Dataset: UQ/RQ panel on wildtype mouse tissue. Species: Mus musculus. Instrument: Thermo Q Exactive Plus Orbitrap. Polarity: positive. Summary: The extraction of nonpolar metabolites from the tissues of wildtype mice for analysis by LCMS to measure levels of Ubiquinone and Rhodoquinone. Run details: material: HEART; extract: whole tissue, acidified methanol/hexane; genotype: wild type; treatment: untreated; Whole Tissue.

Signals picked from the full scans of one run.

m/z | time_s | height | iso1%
787.595 | 509 | 1.2e4 | -
710.518 | 509 | 1.2e4 | -
649.437 | 509 | 2.0e4 | -
642.513 | 509 | 1.7e4 | -
814.658 | 509 | 1.1e4 | -
792.581 | 509 | 1.2e4 | -
710.509 | 509 | 1.1e4 | -
931.692 | 510 | 1.3e4 | -
951.691 | 510 | 1.2e4 | -
953.714 | 510 | 1.1e4 | -
748.548 | 510 | 1.3e4 | -
929.714 | 510 | 1.1e4 | -
910.701 | 510 | 2.5e4 | -
951.670 | 510 | 1.7e4 | -
672.537 | 510 | 1.7e4 | -
689.522 | 510 | 1.2e4 | -
810.567 | 510 | 1.1e4 | -
610.601 | 511 | 2.1e4 | -
661.495 | 511 | 1.2e4 | -
900.755 | 511 | 1.4e4 | -
727.464 | 511 | 1.4e4 | -
846.624 | 511 | 1.3e4 | -
762.561 | 511 | 1.1e4 | 53
941.736 | 511 | 1.5e4 | -
801.600 | 511 | 1.4e4 | -
927.710 | 511 | 1.4e4 | -
857.671 | 511 | 1.2e4 | -
842.686 | 511 | 1.1e4 | -
811.577 | 511 | 1.2e4 | -
619.430 | 511 | 1.5e4 | -
699.400 | 511 | 1.2e4 | -
635.466 | 512 | 1.7e4 | -
866.688 | 512 | 1.5e4 | -
953.729 | 512 | 1.3e4 | 51
832.649 | 512 | 1.1e4 | -
786.598 | 512 | 1.1e4 | -
686.396 | 512 | 2.7e4 | -
925.745 | 512 | 2.0e4 | 72
857.661 | 512 | 1.9e4 | -
945.722 | 512 | 1.2e4 | -
845.623 | 512 | 1.2e4 | -
872.740 | 512 | 1.1e4 | -
774.582 | 512 | 1.1e4 | -
845.611 | 512 | 1.5e4 | -
880.626 | 512 | 1.2e4 | -
787.599 | 512 | 1.1e4 | -
837.591 | 512 | 1.1e4 | -
693.471 | 512 | 1.5e4 | -
735.524 | 512 | 1.1e4 | -
941.720 | 513 | 1.9e4 | 61
889.652 | 513 | 1.6e4 | -
605.522 | 513 | 1.5e4 | -
751.518 | 513 | 1.4e4 | -
813.606 | 513 | 1.2e4 | -
924.779 | 513 | 2.2e4 | -
732.552 | 513 | 1.6e4 | 43
811.561 | 513 | 1.2e4 | -
747.530 | 513 | 1.1e4 | -
887.704 | 513 | 1.6e4 | -
926.726 | 513 | 1.5e4 | -
903.718 | 513 | 1.2e4 | -
947.730 | 513 | 1.2e4 | -
813.625 | 513 | 1.2e4 | -
927.714 | 513 | 1.8e4 | -
905.631 | 513 | 1.7e4 | -
792.572 | 513 | 1.5e4 | -
633.451 | 513 | 1.4e4 | -
967.677 | 513 | 1.2e4 | -
840.677 | 513 | 1.2e4 | -
802.598 | 513 | 1.1e4 | -
969.724 | 513 | 1.1e4 | -
841.680 | 513 | 2.0e4 | -
914.740 | 513 | 1.9e4 | -
951.680 | 513 | 1.7e4 | -
793.571 | 513 | 1.2e4 | -
932.688 | 513 | 1.1e4 | -
814.646 | 514 | 1.5e4 | -
639.410 | 514 | 1.2e4 | -
747.521 | 514 | 1.1e4 | -
649.441 | 514 | 2.0e4 | -
929.709 | 514 | 1.4e4 | -
686.409 | 514 | 2.5e4 | -
934.709 | 514 | 1.9e4 | -
881.643 | 514 | 1.8e4 | -
931.683 | 514 | 1.8e4 | -
605.521 | 514 | 1.6e4 | -
723.509 | 514 | 1.6e4 | -
944.723 | 514 | 1.3e4 | -
786.598 | 514 | 1.2e4 | -
866.698 | 514 | 1.2e4 | -
880.624 | 514 | 1.2e4 | -
751.526 | 514 | 1.2e4 | -
926.712 | 514 | 1.1e4 | -
635.469 | 514 | 1.4e4 | -
661.497 | 514 | 1.4e4 | -
658.507 | 515 | 1.5e4 | -
841.666 | 515 | 1.5e4 | -
861.598 | 515 | 1.9e4 | -
915.704 | 515 | 1.7e4 | -
940.754 | 515 | 1.6e4 | -
792.554 | 515 | 1.3e4 | -
813.608 | 515 | 1.2e4 | -
817.591 | 515 | 1.1e4 | -
801.592 | 515 | 1.1e4 | -
638.605 | 515 | 2.1e4 | -
799.584 | 515 | 1.3e4 | -
926.741 | 515 | 1.2e4 | -
842.676 | 515 | 1.2e4 | -
886.702 | 516 | 2.2e4 | -
892.693 | 516 | 2.0e4 | -
905.622 | 516 | 1.9e4 | -
902.696 | 516 | 1.2e4 | -
811.581 | 516 | 1.1e4 | -
619.437 | 516 | 1.4e4 | -
661.489 | 516 | 1.1e4 | -
679.480 | 516 | 2.1e4 | -
666.640 | 516 | 1.8e4 | -
647.471 | 516 | 1.5e4 | -
750.528 | 516 | 1.6e4 | -
658.516 | 516 | 1.5e4 | -
748.549 | 516 | 1.1e4 | -
793.582 | 516 | 1.1e4 | -
688.526 | 516 | 2.0e4 | -
927.711 | 516 | 1.6e4 | 94
677.482 | 516 | 1.6e4 | -
699.409 | 516 | 1.4e4 | -
774.448 | 516 | 1.7e4 | -
941.722 | 516 | 1.6e4 | -
861.614 | 516 | 1.5e4 | -
661.497 | 516 | 1.4e4 | -
857.658 | 516 | 1.4e4 | -
855.633 | 516 | 1.1e4 | -
787.589 | 516 | 1.1e4 | -
775.575 | 516 | 1.7e4 | -
837.588 | 516 | 1.3e4 | -
792.576 | 516 | 1.1e4 | -
621.439 | 517 | 2.6e4 | -
635.463 | 517 | 1.8e4 | -
810.552 | 517 | 1.3e4 | -
614.490 | 517 | 1.6e4 | -
951.677 | 517 | 1.7e4 | -
677.470 | 517 | 1.7e4 | -
801.607 | 517 | 1.4e4 | -
675.506 | 517 | 1.1e4 | -
928.720 | 517 | 1.4e4 | -
846.627 | 517 | 1.1e4 | -
861.605 | 517 | 1.8e4 | 64
753.506 | 517 | 1.4e4 | -
941.741 | 517 | 1.4e4 | -
785.578 | 517 | 1.2e4 | -
901.700 | 517 | 1.1e4 | -
886.705 | 518 | 1.9e4 | -
880.602 | 518 | 1.4e4 | -
929.707 | 518 | 1.3e4 | 71
839.646 | 518 | 1.2e4 | -
792.563 | 518 | 1.2e4 | -
872.724 | 518 | 1.2e4 | -
787.598 | 518 | 1.2e4 | -
686.405 | 518 | 2.6e4 | 43
601.468 | 518 | 1.2e4 | -
762.562 | 518 | 1.2e4 | -
925.759 | 518 | 2.1e4 | -
881.655 | 518 | 2.0e4 | -
905.626 | 518 | 2.0e4 | -
882.659 | 518 | 2.0e4 | -
841.676 | 518 | 2.0e4 | -
934.694 | 518 | 1.9e4 | -
918.705 | 518 | 1.9e4 | -
611.355 | 518 | 1.7e4 | 33
949.638 | 518 | 1.4e4 | -
721.497 | 518 | 1.4e4 | -
945.726 | 518 | 1.2e4 | -
864.630 | 518 | 1.2e4 | -
927.707 | 518 | 1.9e4 | -
649.437 | 518 | 1.8e4 | 32
632.637 | 518 | 1.8e4 | -
941.724 | 518 | 1.7e4 | 65
872.737 | 518 | 1.2e4 | -
811.574 | 518 | 1.2e4 | -
813.624 | 518 | 1.2e4 | -
947.732 | 518 | 1.1e4 | -
870.718 | 518 | 2.5e4 | -
879.602 | 518 | 2.5e4 | -
865.679 | 518 | 1.8e4 | 73
801.595 | 518 | 1.5e4 | -
953.725 | 518 | 1.2e4 | -
705.499 | 518 | 1.1e4 | -
843.681 | 518 | 1.1e4 | 82
677.479 | 518 | 1.7e4 | -
707.479 | 518 | 1.3e4 | -
694.486 | 518 | 1.3e4 | -
601.478 | 518 | 1.3e4 | -
691.498 | 518 | 1.2e4 | -
759.570 | 518 | 1.2e4 | -
710.507 | 518 | 1.1e4 | -
610.612 | 519 | 2.2e4 | -
732.557 | 519 | 1.5e4 | -
693.470 | 519 | 1.5e4 | -
633.460 | 519 | 1.4e4 | -
648.463 | 519 | 1.1e4 | -
751.524 | 519 | 1.4e4 | -
701.413 | 519 | 1.3e4 | 41
617.466 | 519 | 1.3e4 | -
776.574 | 519 | 1.2e4 | -
766.528 | 519 | 2.2e4 | -
796.522 | 519 | 1.2e4 | -
635.463 | 519 | 1.8e4 | -
723.504 | 519 | 1.4e4 | -
810.557 | 519 | 1.2e4 | -
732.545 | 519 | 1.2e4 | -
638.617 | 520 | 1.9e4 | -
693.475 | 520 | 1.4e4 | -
898.749 | 520 | 1.9e4 | -
856.656 | 520 | 1.1e4 | -
905.636 | 520 | 2.0e4 | -
889.650 | 520 | 1.5e4 | -
872.730 | 520 | 1.1e4 | -
813.608 | 520 | 1.1e4 | -
840.667 | 520 | 1.4e4 | -
788.612 | 520 | 1.4e4 | -
862.597 | 520 | 1.1e4 | -
686.395 | 520 | 2.4e4 | -
967.684 | 520 | 1.2e4 | -
941.729 | 521 | 1.7e4 | -
814.639 | 521 | 1.2e4 | -
899.739 | 521 | 1.8e4 | -
693.465 | 521 | 1.5e4 | -
639.418 | 521 | 1.5e4 | -
757.463 | 521 | 1.2e4 | -
880.623 | 521 | 1.4e4 | -
642.508 | 521 | 1.4e4 | -
753.513 | 521 | 1.4e4 | -
648.477 | 521 | 1.2e4 | -
661.500 | 521 | 1.3e4 | -
871.729 | 521 | 2.4e4 | -
906.647 | 521 | 1.4e4 | -
865.693 | 522 | 1.4e4 | -
774.582 | 522 | 1.1e4 | -
863.615 | 522 | 2.1e4 | -
649.442 | 522 | 2.1e4 | -
638.615 | 522 | 1.9e4 | -
732.556 | 522 | 1.5e4 | -
845.613 | 522 | 1.4e4 | -
777.580 | 522 | 1.3e4 | -
814.648 | 522 | 1.2e4 | 76
611.616 | 522 | 1.1e4 | -
951.674 | 522 | 1.6e4 | -
841.684 | 522 | 1.8e4 | -
836.569 | 522 | 1.6e4 | -
915.696 | 522 | 1.5e4 | -
791.552 | 522 | 1.7e4 | -
638.603 | 522 | 1.8e4 | -
940.756 | 522 | 1.7e4 | -
967.661 | 522 | 1.4e4 | -
687.407 | 522 | 1.1e4 | -
865.671 | 523 | 1.7e4 | -
953.728 | 523 | 1.3e4 | -
707.486 | 523 | 1.2e4 | -
879.594 | 523 | 2.2e4 | -
887.710 | 523 | 1.3e4 | -
776.578 | 523 | 1.2e4 | -
658.512 | 523 | 1.8e4 | -
619.431 | 523 | 1.6e4 | -
941.720 | 523 | 1.5e4 | -
839.645 | 523 | 1.4e4 | -
788.607 | 523 | 1.3e4 | -
617.472 | 523 | 1.2e4 | -
726.461 | 523 | 1.1e4 | -
633.459 | 523 | 1.4e4 | -
949.657 | 523 | 1.3e4 | 79
672.528 | 523 | 2.0e4 | -
862.602 | 523 | 1.2e4 | -
670.425 | 523 | 1.2e4 | -
645.501 | 524 | 1.3e4 | -
811.558 | 524 | 1.2e4 | -
759.579 | 524 | 1.1e4 | -
898.754 | 524 | 2.5e4 | -
924.772 | 524 | 1.8e4 | -
945.718 | 524 | 1.4e4 | -
814.654 | 524 | 1.2e4 | -
879.609 | 524 | 2.4e4 | -
693.473 | 524 | 1.6e4 | -
647.466 | 524 | 1.5e4 | -
683.436 | 524 | 1.4e4 | -
639.411 | 524 | 1.4e4 | -
617.458 | 524 | 1.1e4 | -
914.735 | 524 | 1.7e4 | -
614.492 | 524 | 1.6e4 | -
732.550 | 524 | 1.6e4 | 60
677.478 | 524 | 1.5e4 | -
931.694 | 524 | 1.4e4 | -
661.502 | 524 | 1.2e4 | 53
601.476 | 524 | 1.1e4 | -
787.584 | 524 | 1.1e4 | -
842.672 | 524 | 1.1e4 | -
835.570 | 524 | 2.7e4 | 63
881.644 | 524 | 2.3e4 | -
934.700 | 524 | 2.1e4 | -
817.471 | 524 | 2.1e4 | -
863.616 | 524 | 1.9e4 | -
905.638 | 524 | 1.9e4 | 54
915.711 | 524 | 1.8e4 | -
949.637 | 524 | 1.6e4 | -
889.661 | 524 | 1.5e4 | -
813.610 | 524 | 1.5e4 | -
872.738 | 524 | 1.4e4 | -
785.586 | 524 | 1.2e4 | -
906.626 | 524 | 1.1e4 | -
687.403 | 524 | 1.1e4 | -
879.602 | 524 | 2.8e4 | -
943.718 | 524 | 1.8e4 | 58
865.681 | 524 | 1.8e4 | -
655.382 | 524 | 1.8e4 | -
774.448 | 524 | 1.6e4 | 46
941.743 | 524 | 1.5e4 | -
887.696 | 524 | 1.4e4 | -
710.513 | 524 | 1.3e4 | -
810.553 | 524 | 1.3e4 | -
689.521 | 524 | 1.2e4 | -
926.746 | 524 | 1.1e4 | -
855.650 | 524 | 1.1e4 | -
802.595 | 524 | 1.1e4 | -
899.753 | 525 | 2.0e4 | -
951.689 | 525 | 1.7e4 | -
818.461 | 525 | 1.2e4 | -
702.536 | 525 | 1.4e4 | -
857.661 | 525 | 1.7e4 | -
699.407 | 525 | 1.4e4 | 42
871.725 | 525 | 2.2e4 | -
927.721 | 525 | 1.8e4 | -
814.647 | 525 | 1.5e4 | -
773.564 | 525 | 1.1e4 | -
941.729 | 525 | 1.1e4 | -
832.644 | 525 | 1.1e4 | -
915.708 | 525 | 1.5e4 | -
639.421 | 525 | 1.4e4 | -
840.676 | 526 | 1.1e4 | -
940.756 | 526 | 1.4e4 | -
953.727 | 526 | 1.1e4 | -
649.446 | 526 | 1.7e4 | -
887.718 | 526 | 1.2e4 | -
693.484 | 526 | 1.4e4 | -
751.520 | 526 | 1.3e4 | -
796.539 | 526 | 1.3e4 | -
792.587 | 526 | 1.2e4 | -
727.467 | 526 | 1.5e4 | -
672.532 | 526 | 2.3e4 | -
723.509 | 526 | 1.7e4 | -
788.611 | 526 | 1.5e4 | -
887.703 | 526 | 1.2e4 | -
749.541 | 526 | 1.1e4 | -
915.716 | 527 | 1.6e4 | -
647.464 | 527 | 1.2e4 | -
700.558 | 527 | 1.1e4 | -
705.511 | 527 | 1.1e4 | -
605.532 | 527 | 1.7e4 | -
677.475 | 527 | 1.5e4 | -
840.662 | 527 | 1.4e4 | -
661.494 | 527 | 1.2e4 | -
787.602 | 527 | 1.1e4 | -
649.435 | 527 | 1.9e4 | -
633.453 | 527 | 1.5e4 | -
845.620 | 527 | 1.1e4 | -
836.576 | 527 | 1.4e4 | -
934.712 | 527 | 1.3e4 | -
926.741 | 527 | 1.2e4 | -
817.597 | 527 | 1.1e4 | -
842.692 | 527 | 1.1e4 | -
924.780 | 527 | 1.8e4 | -
750.526 | 527 | 1.5e4 | -
767.531 | 527 | 1.4e4 | -
866.689 | 527 | 1.3e4 | -
906.648 | 527 | 1.2e4 | -
792.575 | 527 | 1.2e4 | -
621.434 | 528 | 2.7e4 | -
693.480 | 528 | 1.4e4 | -
645.499 | 528 | 1.2e4 | -
776.575 | 528 | 1.2e4 | -
638.616 | 528 | 1.8e4 | -
633.456 | 528 | 1.3e4 | -
951.689 | 528 | 1.3e4 | -
949.655 | 528 | 1.1e4 | -
638.602 | 528 | 2.0e4 | -
793.573 | 528 | 1.5e4 | -
810.564 | 528 | 1.4e4 | -
732.557 | 528 | 1.3e4 | -
743.437 | 528 | 1.1e4 | -
928.715 | 528 | 1.5e4 | 72
882.659 | 528 | 1.8e4 | -
813.611 | 528 | 1.2e4 | -
880.624 | 528 | 1.1e4 | -
941.738 | 529 | 1.6e4 | -
661.507 | 529 | 1.4e4 | -
929.694 | 529 | 1.2e4 | -
693.466 | 529 | 1.6e4 | -
801.593 | 529 | 1.5e4 | 69
727.464 | 529 | 1.4e4 | -
955.735 | 529 | 1.2e4 | -
864.625 | 529 | 1.1e4 | -
686.409 | 529 | 2.8e4 | -
